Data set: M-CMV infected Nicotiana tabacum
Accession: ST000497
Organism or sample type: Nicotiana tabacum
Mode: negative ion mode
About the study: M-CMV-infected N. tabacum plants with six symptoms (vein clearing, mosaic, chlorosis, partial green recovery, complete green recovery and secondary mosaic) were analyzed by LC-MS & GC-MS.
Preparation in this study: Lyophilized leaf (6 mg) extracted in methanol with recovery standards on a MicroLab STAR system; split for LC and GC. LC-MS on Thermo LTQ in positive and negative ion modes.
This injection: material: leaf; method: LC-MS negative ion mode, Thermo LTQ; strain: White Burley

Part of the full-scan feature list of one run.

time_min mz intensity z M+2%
6.07 837.6 2.9e5 1 15
6.07 173.0 2.9e4 - -
6.07 860.6 8.3e3 - -
6.09 843.7 6.3e3 1 -
6.10 254.6 8.6e3 - -
6.10 924.5 7.4e3 1 24
6.11 749.6 1.5e4 1 27
6.12 937.5 8.1e4 1 -
6.12 861.8 1.5e4 - -
6.12 695.5 1.4e4 1 20
6.12 940.5 1.3e4 - -
6.12 672.6 7.1e3 - -
6.12 506.5 6.3e3 - -
6.13 373.1 6.3e4 - -
6.13 329.1 3.8e4 1 -
6.13 743.5 2.6e4 1 -
6.14 939.5 3.1e4 - -
6.14 887.3 2.3e4 - -
6.14 721.7 1.2e4 - -
6.15 311.5 1.8e4 1 -
6.15 671.6 1.4e4 - -
6.15 923.4 9.0e3 - -
6.15 862.7 6.7e3 1 -
6.15 400.6 9.6e3 - -
6.16 936.8 1.8e4 - -
6.16 861.0 1.4e4 - -
6.16 735.6 9.2e3 1 -
6.16 720.7 9.1e3 - -
6.17 112.0 4.4e4 - -
6.17 888.3 1.2e4 - -
6.17 106.3 9.1e3 - -
6.17 722.7 6.6e3 - -
6.18 886.6 6.0e3 - -
6.19 506.9 6.4e3 - -
6.19 280.4 6.4e3 - -
6.21 738.7 1.0e4 - -
6.21 889.3 6.3e3 1 -
6.22 853.6 6.6e3 1 -
6.22 941.5 6.2e3 1 -
6.22 372.9 5.8e5 1 4
6.22 329.1 3.3e5 1 -
6.22 255.3 1.9e5 1 3
6.22 135.0 5.9e4 - -
6.22 90.9 4.1e4 - -
6.22 659.2 2.5e4 - -
6.22 719.7 2.1e4 - -
6.22 861.3 1.3e4 1 -
6.22 847.4 9.7e3 1 -
6.22 935.4 6.7e3 - -
6.22 390.4 6.3e3 - -
6.23 372.1 8.4e4 - -
6.23 817.7 6.7e4 1 21
6.23 328.5 6.5e4 - -
6.24 913.4 5.6e4 1 17
6.24 737.7 1.9e4 - -
6.28 144.9 4.3e4 - -
6.28 228.8 7.2e3 - -
6.28 356.8 6.5e3 - -
6.41 92.4 1.3e4 - -
6.46 92.3 1.3e4 - -
